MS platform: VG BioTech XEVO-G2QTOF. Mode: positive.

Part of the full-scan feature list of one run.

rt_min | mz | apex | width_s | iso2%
4.28 | 637.262 | 4.6e2 | 1 | -
4.28 | 312.127 | 4.2e2 | 1 | -
4.28 | 292.107 | 7.1e2 | 2 | -
4.28 | 130.065 | 5.7e2 | 3 | -
4.28 | 723.289 | 5.5e2 | 2 | -
4.29 | 151.112 | 1.2e3 | 2 | -
4.29 | 668.240 | 8.1e2 | 2 | -
4.29 | 494.189 | 4.6e2 | 1 | -
4.29 | 372.208 | 6.7e2 | 2 | -
4.29 | 188.070 | 4.3e2 | 2 | -
4.29 | 652.256 | 6.1e2 | 1 | -
4.29 | 295.096 | 4.7e2 | 1 | -
4.30 | 629.179 | 7.4e2 | 4 | -
4.30 | 511.200 | 1.1e3 | 2 | -
4.30 | 236.145 | 1.1e3 | 4 | -
4.30 | 841.352 | 5.9e2 | 3 | -
4.31 | 580.196 | 5.8e2 | 1 | -
4.31 | 169.978 | 4.4e2 | 3 | -
4.31 | 255.155 | 4.6e2 | 2 | -
4.31 | 529.199 | 8.3e2 | 1 | -
4.31 | 245.098 | 7.9e2 | 1 | -
4.31 | 163.040 | 5.6e2 | 2 | -
4.31 | 611.159 | 4.7e2 | 1 | -
4.31 | 186.957 | 4.5e2 | 1 | -
4.32 | 245.087 | 7.1e2 | 1 | -
4.32 | 652.226 | 4.9e2 | 1 | -
4.32 | 529.207 | 9.1e2 | 1 | -
4.32 | 401.161 | 4.3e2 | 1 | -
4.32 | 668.219 | 9.9e2 | 2 | -
4.33 | 668.236 | 9.1e2 | 3 | -
4.33 | 651.228 | 8.2e2 | 2 | -
4.33 | 501.247 | 5.5e2 | 2 | -
4.33 | 255.165 | 4.6e2 | 1 | -
4.33 | 450.118 | 5.8e2 | 2 | -
4.33 | 648.217 | 5.6e2 | 2 | -
4.33 | 186.954 | 4.4e2 | 2 | -
4.34 | 501.228 | 4.3e2 | 1 | -
4.34 | 195.104 | 7.6e2 | 1 | -
4.34 | 667.243 | 7.9e2 | 1 | -
4.34 | 609.177 | 7.6e2 | 1 | -
4.35 | 565.161 | 7.7e2 | 2 | -
4.35 | 609.152 | 5.7e2 | 1 | -
4.35 | 512.198 | 1.2e3 | 2 | -
4.35 | 416.265 | 7.2e2 | 1 | -
4.35 | 705.233 | 5.1e2 | 2 | -
4.35 | 195.102 | 6.1e2 | 2 | -
4.35 | 251.140 | 5.3e2 | 1 | -
4.35 | 652.251 | 5.4e2 | 1 | -
4.36 | 582.206 | 4.5e2 | 0 | -
4.36 | 371.206 | 1.3e3 | 2 | -
4.36 | 705.227 | 6.9e2 | 1 | -
4.37 | 450.111 | 5.6e2 | 2 | -
4.37 | 141.092 | 4.6e2 | 5 | -
4.37 | 409.164 | 6.8e2 | 2 | -
4.37 | 648.221 | 4.9e2 | 1 | -
4.38 | 705.242 | 9.6e2 | 0 | -
4.38 | 137.097 | 8.6e2 | 4 | -
4.38 | 609.174 | 5.6e2 | 1 | -
4.38 | 650.233 | 5.1e2 | 1 | -
4.38 | 666.207 | 8.2e2 | 0 | -
4.38 | 484.205 | 1.0e3 | 1 | -
4.38 | 409.171 | 6.0e2 | 1 | -
4.38 | 705.234 | 8.1e2 | 2 | -
4.38 | 579.193 | 6.5e2 | 1 | -
4.39 | 636.251 | 1.1e3 | 4 | -
4.39 | 371.211 | 8.1e2 | 1 | -
4.39 | 130.967 | 6.6e2 | 7 | -
4.39 | 563.195 | 6.3e2 | 1 | -
4.39 | 192.143 | 5.3e2 | 1 | -
4.39 | 409.161 | 5.4e2 | 1 | -
4.39 | 563.202 | 6.1e2 | 1 | -
4.40 | 579.186 | 8.7e2 | 3 | -
4.40 | 595.168 | 7.2e2 | 1 | -
4.40 | 662.238 | 4.3e2 | 1 | -
4.40 | 852.275 | 6.5e2 | 1 | -
4.41 | 595.160 | 6.6e2 | 1 | -
4.41 | 664.217 | 4.2e2 | 1 | -
4.42 | 834.286 | 4.2e2 | 1 | -
4.42 | 158.003 | 6.2e2 | 8 | -
4.42 | 606.276 | 5.0e2 | 2 | -
4.43 | 499.203 | 6.2e2 | 1 | -
4.43 | 410.168 | 5.9e2 | 3 | -
4.43 | 371.216 | 5.4e2 | 1 | -
4.43 | 479.123 | 5.1e2 | 3 | -
4.43 | 636.260 | 4.8e2 | 2 | -
4.43 | 151.110 | 4.7e2 | 2 | -
4.43 | 662.233 | 6.6e2 | 1 | -
4.43 | 595.162 | 5.3e2 | 1 | -
4.43 | 745.134 | 4.9e2 | 4 | -
4.44 | 192.147 | 7.0e2 | 3 | -
4.44 | 371.206 | 1.4e3 | 2 | -
4.44 | 416.265 | 1.0e3 | 3 | -
4.44 | 163.148 | 4.4e2 | 3 | -
4.44 | 662.250 | 4.2e2 | 2 | -
4.44 | 781.287 | 4.3e2 | 1 | -
4.44 | 1019.443 | 4.6e2 | 1 | -
4.45 | 852.268 | 5.2e2 | 2 | -
4.45 | 151.113 | 5.1e2 | 3 | -
4.45 | 499.195 | 1.3e3 | 3 | -
4.46 | 651.217 | 1.3e3 | 1 | -
4.46 | 852.277 | 7.2e2 | 1 | -
4.46 | 744.940 | 5.4e2 | 3 | -
4.46 | 219.119 | 5.5e2 | 1 | -
4.47 | 499.198 | 6.4e2 | 1 | -
4.47 | 535.100 | 5.1e2 | 1 | -
4.47 | 509.181 | 4.9e2 | 2 | -
4.47 | 219.122 | 8.7e2 | 1 | -
4.47 | 509.191 | 4.4e2 | 1 | -
4.47 | 586.248 | 7.7e2 | 2 | -
4.47 | 630.187 | 5.8e2 | 0 | -
4.47 | 588.262 | 9.1e2 | 1 | -
4.47 | 158.003 | 7.3e2 | 3 | -
4.47 | 836.277 | 4.9e2 | 1 | -
4.47 | 651.201 | 4.6e2 | 0 | -
4.47 | 609.155 | 4.6e2 | 1 | -
4.47 | 823.317 | 4.7e2 | 3 | -
4.48 | 606.269 | 1.2e3 | 1 | -
4.48 | 822.315 | 9.5e2 | 2 | -
4.48 | 293.629 | 8.0e2 | 1 | -
4.48 | 251.141 | 5.4e2 | 1 | -
4.48 | 678.238 | 8.0e2 | 1 | -
4.49 | 836.262 | 5.3e2 | 1 | -
4.49 | 294.635 | 6.5e2 | 2 | -
4.49 | 706.219 | 6.3e2 | 1 | -
4.49 | 211.124 | 5.2e2 | 1 | -
4.49 | 822.309 | 8.5e2 | 1 | -
4.49 | 509.183 | 4.6e2 | 1 | -
4.49 | 618.225 | 5.5e2 | 1 | -
4.49 | 606.255 | 5.2e2 | 1 | -
4.50 | 678.246 | 7.2e2 | 1 | -
4.50 | 665.208 | 6.7e2 | 1 | -
4.50 | 687.215 | 6.0e2 | 2 | -
4.50 | 652.234 | 5.0e2 | 1 | -
4.50 | 620.255 | 7.1e2 | 1 | -
4.50 | 620.246 | 4.5e2 | 2 | -
4.51 | 690.221 | 8.0e2 | 1 | -
4.51 | 1295.407 | 6.5e2 | 1 | -
4.51 | 665.217 | 8.2e2 | 1 | -
4.51 | 1296.442 | 4.4e2 | 1 | -
4.51 | 836.275 | 8.2e2 | 1 | -
4.51 | 509.189 | 1.0e3 | 1 | -
4.51 | 652.248 | 6.6e2 | 1 | -
4.51 | 638.262 | 6.5e2 | 1 | -
4.51 | 371.214 | 6.1e2 | 1 | -
4.51 | 1338.413 | 4.4e2 | 1 | -
4.51 | 545.205 | 7.8e2 | 2 | -
4.51 | 371.202 | 7.0e2 | 1 | -
4.51 | 687.227 | 5.7e2 | 1 | -
4.51 | 163.149 | 5.5e2 | 3 | -
4.52 | 660.250 | 1.2e3 | 3 | -
4.52 | 633.218 | 6.9e2 | 1 | -
4.52 | 672.195 | 6.2e2 | 1 | -
4.52 | 130.051 | 5.0e2 | 1 | -
4.52 | 607.157 | 4.6e2 | 3 | -
4.52 | 626.171 | 4.4e2 | 1 | -
4.52 | 595.315 | 1.0e3 | 2 | -
4.52 | 186.956 | 4.2e2 | 2 | -
4.52 | 411.163 | 5.6e2 | 3 | -
4.52 | 1006.444 | 4.7e2 | 1 | -
4.52 | 633.202 | 1.0e3 | 1 | -
4.52 | 410.167 | 8.7e2 | 3 | -
4.53 | 634.219 | 4.3e2 | 1 | -
4.53 | 643.174 | 7.8e2 | 1 | -
4.53 | 652.235 | 7.5e2 | 1 | -
4.53 | 211.173 | 6.8e2 | 1 | -
4.53 | 604.256 | 5.2e2 | 1 | -
4.53 | 135.081 | 5.6e2 | 2 | -
4.53 | 595.306 | 8.8e2 | 1 | -
4.53 | 149.133 | 8.2e2 | 2 | -
4.53 | 417.271 | 5.3e2 | 2 | -
4.53 | 692.222 | 5.2e2 | 2 | -
4.54 | 646.269 | 1.0e3 | 2 | -
4.54 | 1338.431 | 8.4e2 | 2 | -
4.54 | 393.186 | 5.4e2 | 3 | -
4.54 | 173.133 | 5.9e2 | 3 | -
4.54 | 546.210 | 4.3e2 | 1 | -
4.54 | 211.169 | 8.5e2 | 2 | -
4.54 | 643.167 | 7.1e2 | 2 | -
4.54 | 779.258 | 1.2e3 | 3 | -
4.54 | 1337.426 | 1.0e3 | 3 | -
4.54 | 1339.430 | 5.8e2 | 2 | -
4.54 | 528.196 | 5.4e2 | 2 | -
4.55 | 491.175 | 5.3e2 | 1 | -
4.55 | 674.222 | 4.2e2 | 1 | -
4.55 | 779.241 | 7.4e2 | 1 | -
4.55 | 618.244 | 6.5e2 | 1 | -
4.55 | 643.179 | 5.8e2 | 2 | -
4.55 | 673.220 | 9.5e2 | 2 | -
4.55 | 491.169 | 4.7e2 | 1 | -
4.55 | 885.402 | 5.1e2 | 1 | -
4.56 | 660.246 | 5.6e2 | 1 | -
4.56 | 652.218 | 4.6e2 | 3 | -
4.56 | 630.270 | 4.3e2 | 1 | -
4.56 | 545.198 | 8.3e2 | 2 | -
4.56 | 301.072 | 9.3e2 | 1 | -
4.56 | 158.000 | 5.0e2 | 1 | -
4.57 | 673.216 | 8.6e2 | 1 | -
4.57 | 625.147 | 5.8e2 | 1 | -
4.57 | 678.244 | 5.6e2 | 1 | -
4.58 | 545.205 | 9.9e2 | 2 | -
4.58 | 111.020 | 9.4e2 | 9 | -
4.58 | 433.107 | 6.2e2 | 2 | -
4.58 | 163.039 | 5.1e2 | 3 | -
4.58 | 465.132 | 7.4e2 | 2 | -
4.59 | 765.287 | 6.1e2 | 2 | -
4.60 | 630.192 | 1.0e3 | 1 | -
4.60 | 449.102 | 6.8e2 | 1 | -
4.60 | 678.246 | 6.6e2 | 1 | -
4.60 | 590.284 | 6.1e2 | 1 | -
4.60 | 664.201 | 5.5e2 | 1 | -
4.61 | 706.240 | 1.1e3 | 2 | -
4.61 | 186.956 | 4.6e2 | 4 | -
4.61 | 158.004 | 6.6e2 | 7 | -
4.61 | 676.246 | 4.8e2 | 1 | -
4.61 | 535.108 | 5.7e2 | 2 | -
4.61 | 251.140 | 4.3e2 | 1 | -
4.62 | 660.243 | 4.6e2 | 3 | -
4.62 | 590.285 | 6.5e2 | 1 | -
4.62 | 191.146 | 4.9e2 | 2 | -
4.62 | 706.223 | 4.3e2 | 1 | -
4.62 | 836.296 | 7.0e2 | 1 | -
4.62 | 837.276 | 4.4e2 | 2 | -
4.63 | 836.270 | 8.9e2 | 1 | -
4.63 | 527.185 | 4.4e2 | 2 | -
4.63 | 588.259 | 7.5e2 | 2 | -
4.63 | 620.266 | 4.2e2 | 2 | -
4.64 | 625.161 | 4.8e2 | 1 | -
4.64 | 423.107 | 4.6e2 | 1 | -
4.64 | 119.084 | 5.8e2 | 2 | -
4.64 | 119.087 | 6.2e2 | 1 | -
4.64 | 464.129 | 4.9e2 | 1 | -
4.64 | 733.303 | 8.4e2 | 2 | -
4.64 | 510.182 | 6.6e2 | 1 | -
4.64 | 652.244 | 5.0e2 | 1 | -
4.65 | 169.980 | 5.1e2 | 2 | -
4.65 | 646.257 | 4.3e2 | 1 | -
4.65 | 644.254 | 1.2e3 | 3 | -
4.65 | 662.267 | 5.5e2 | 1 | -
4.65 | 481.223 | 5.3e2 | 3 | -
4.65 | 652.229 | 1.3e3 | 1 | -
4.65 | 678.261 | 4.4e2 | 2 | -
4.66 | 645.248 | 4.5e2 | 0 | -
4.66 | 779.258 | 1.3e3 | 5 | -
4.66 | 491.171 | 7.9e2 | 1 | -
4.66 | 662.267 | 5.2e2 | 3 | -
4.67 | 635.218 | 1.0e3 | 3 | -
4.67 | 779.283 | 6.8e2 | 1 | -
4.67 | 666.211 | 7.3e2 | 1 | -
4.67 | 652.219 | 1.1e3 | 1 | -
4.67 | 510.180 | 7.4e2 | 3 | -
4.67 | 605.268 | 4.8e2 | 1 | -
4.67 | 590.278 | 9.0e2 | 4 | 23
4.67 | 765.291 | 6.3e2 | 4 | -
4.68 | 652.206 | 4.5e2 | 2 | -
4.68 | 158.002 | 5.3e2 | 2 | -
4.71 | 648.286 | 6.8e2 | 2 | -
4.71 | 778.242 | 6.5e2 | 3 | -
4.71 | 631.226 | 5.2e2 | 0 | -
4.71 | 449.118 | 9.2e2 | 1 | -
4.71 | 836.271 | 8.0e2 | 1 | -
4.71 | 816.252 | 6.2e2 | 1 | -
4.71 | 674.226 | 5.6e2 | 3 | -
4.71 | 616.163 | 5.3e2 | 3 | -
4.71 | 563.207 | 5.1e2 | 1 | -
4.72 | 1205.370 | 6.5e2 | 2 | -
4.72 | 636.234 | 5.3e2 | 1 | -
4.72 | 816.280 | 4.5e2 | 1 | -
4.72 | 1205.393 | 5.0e2 | 1 | -
4.72 | 837.282 | 4.6e2 | 2 | -
4.72 | 836.290 | 1.3e3 | 2 | -
4.72 | 664.289 | 4.6e2 | 3 | -
4.73 | 646.278 | 8.5e2 | 3 | -
4.73 | 546.205 | 5.7e2 | 3 | -
4.73 | 649.230 | 4.5e2 | 1 | -
4.73 | 878.188 | 4.3e2 | 1 | -
4.73 | 878.374 | 4.3e2 | 1 | -
4.73 | 609.163 | 7.1e2 | 1 | -
4.73 | 627.171 | 6.3e2 | 3 | -
4.74 | 636.247 | 6.8e2 | 2 | -
4.74 | 527.180 | 6.0e2 | 1 | -
4.74 | 878.569 | 4.4e2 | 1 | -
4.74 | 209.154 | 1.2e3 | 3 | -
4.74 | 565.212 | 7.8e2 | 1 | -
4.74 | 649.206 | 6.7e2 | 1 | -
4.74 | 602.242 | 1.3e3 | 3 | -
4.74 | 690.222 | 1.2e3 | 2 | -
4.74 | 692.246 | 8.6e2 | 2 | -
4.74 | 133.101 | 7.1e2 | 1 | -
4.74 | 739.359 | 7.1e2 | 2 | -
4.74 | 731.476 | 5.3e2 | 1 | -
4.75 | 527.191 | 1.2e3 | 2 | -
4.75 | 510.188 | 7.7e2 | 2 | -
4.75 | 609.173 | 6.8e2 | 1 | -
4.75 | 636.251 | 5.6e2 | 1 | -
4.75 | 513.202 | 5.0e2 | 1 | -
4.75 | 816.248 | 4.6e2 | 1 | -
4.75 | 593.167 | 6.9e2 | 1 | -
4.75 | 834.292 | 1.3e3 | 1 | -
4.75 | 439.199 | 9.1e2 | 1 | -
4.75 | 1006.892 | 5.3e2 | 1 | -
4.75 | 565.208 | 8.7e2 | 2 | -
4.75 | 633.215 | 8.7e2 | 3 | -
4.75 | 877.775 | 8.7e2 | 1 | -
4.76 | 739.347 | 5.5e2 | 1 | -
4.76 | 593.155 | 4.5e2 | 1 | -
4.76 | 545.194 | 4.5e2 | 1 | -
4.76 | 692.233 | 7.3e2 | 1 | -
4.76 | 473.288 | 4.2e2 | 2 | -
4.76 | 877.972 | 6.9e2 | 1 | -
4.76 | 495.204 | 6.5e2 | 2 | -
4.76 | 1341.520 | 5.2e2 | 1 | -
4.76 | 603.244 | 4.8e2 | 2 | -
4.76 | 513.212 | 8.9e2 | 2 | -
4.76 | 636.241 | 4.5e2 | 2 | -
4.77 | 706.233 | 7.5e2 | 2 | -
4.77 | 209.158 | 5.7e2 | 0 | -
4.77 | 878.381 | 4.9e2 | 2 | -
4.77 | 635.233 | 6.5e2 | 3 | -
4.77 | 819.289 | 6.2e2 | 1 | -
4.77 | 510.184 | 5.5e2 | 2 | -
4.77 | 877.576 | 5.0e2 | 3 | -
4.77 | 836.289 | 4.8e2 | 2 | -
4.77 | 130.051 | 4.5e2 | 1 | -
4.77 | 705.224 | 8.8e2 | 1 | -
4.77 | 1341.866 | 5.8e2 | 2 | -
4.77 | 1276.387 | 5.0e2 | 2 | -
4.77 | 633.227 | 7.3e2 | 3 | -
4.77 | 1007.146 | 5.9e2 | 1 | -
4.78 | 819.271 | 4.7e2 | 1 | -
4.78 | 662.236 | 4.6e2 | 0 | -
4.78 | 433.112 | 4.2e2 | 1 | -
4.78 | 251.140 | 4.6e2 | 1 | -
4.79 | 664.217 | 1.1e3 | 1 | -
4.79 | 1290.386 | 4.6e2 | 1 | 46
4.79 | 1276.414 | 4.3e2 | 1 | -
4.79 | 780.275 | 9.7e2 | 2 | -
4.79 | 158.003 | 6.3e2 | 3 | -
4.79 | 877.773 | 5.4e2 | 1 | -
4.80 | 1297.417 | 1.0e3 | 2 | 22
4.80 | 780.262 | 8.3e2 | 2 | -
4.80 | 763.257 | 6.7e2 | 2 | -
4.80 | 1104.407 | 6.6e2 | 3 | -
4.80 | 1296.404 | 1.3e3 | 1 | -
4.80 | 663.254 | 6.9e2 | 1 | -
4.80 | 604.254 | 4.5e2 | 2 | -
4.80 | 818.272 | 5.8e2 | 1 | -
4.80 | 780.287 | 5.6e2 | 2 | -
4.81 | 112.018 | 5.6e2 | 1 | -
4.81 | 663.264 | 9.3e2 | 2 | -
4.81 | 664.218 | 1.2e3 | 1 | -
4.81 | 631.199 | 6.9e2 | 2 | -
4.81 | 1340.433 | 5.2e2 | 1 | -
4.82 | 778.282 | 6.6e2 | 1 | -
4.82 | 251.138 | 4.7e2 | 5 | -
4.82 | 509.178 | 1.2e3 | 1 | -
4.82 | 1338.399 | 9.3e2 | 1 | -
4.83 | 1339.420 | 1.2e3 | 2 | -
4.83 | 527.201 | 5.8e2 | 1 | -
4.83 | 510.189 | 5.8e2 | 2 | -
4.83 | 632.202 | 5.0e2 | 2 | -
4.83 | 693.237 | 5.7e2 | 1 | -
4.83 | 673.202 | 4.2e2 | 3 | -
4.83 | 837.284 | 7.8e2 | 3 | -
4.83 | 634.236 | 5.3e2 | 1 | -
4.83 | 565.205 | 5.3e2 | 2 | -
4.83 | 810.333 | 4.6e2 | 1 | -
4.83 | 810.343 | 5.0e2 | 1 | -
4.83 | 673.232 | 4.6e2 | 1 | -
4.83 | 1340.415 | 4.4e2 | 2 | -
4.84 | 1379.452 | 5.3e2 | 1 | -
4.84 | 631.209 | 5.8e2 | 1 | -
4.84 | 209.152 | 4.6e2 | 1 | -
4.84 | 707.294 | 8.3e2 | 2 | -
4.85 | 111.021 | 9.4e2 | 15 | -
4.85 | 693.211 | 6.5e2 | 2 | -
4.85 | 837.300 | 4.5e2 | 1 | -
4.85 | 779.244 | 4.2e2 | 1 | -
4.85 | 761.249 | 1.1e3 | 1 | -
4.85 | 565.224 | 4.3e2 | 1 | -
4.85 | 158.003 | 5.1e2 | 1 | -
4.86 | 562.406 | 5.8e2 | 1 | -
4.86 | 158.006 | 5.2e2 | 1 | -
4.86 | 130.967 | 5.0e2 | 3 | -
4.86 | 809.329 | 4.6e2 | 1 | -
4.86 | 553.245 | 6.9e2 | 3 | -
4.86 | 627.173 | 5.4e2 | 1 | -
4.87 | 1338.440 | 1.2e3 | 2 | -
4.87 | 191.143 | 7.7e2 | 2 | -
4.87 | 819.259 | 5.1e2 | 1 | -
4.87 | 571.260 | 4.5e2 | 3 | -
4.87 | 620.254 | 4.3e2 | 3 | -
4.87 | 692.234 | 1.0e3 | 1 | -
4.87 | 457.211 | 7.5e2 | 1 | -
4.87 | 562.422 | 4.5e2 | 1 | -
4.87 | 1339.436 | 4.9e2 | 1 | -
4.87 | 780.273 | 6.9e2 | 1 | -
4.87 | 820.283 | 5.3e2 | 2 | -
4.87 | 634.233 | 4.9e2 | 2 | -
4.88 | 1338.414 | 8.1e2 | 1 | -
4.88 | 209.153 | 7.7e2 | 2 | -
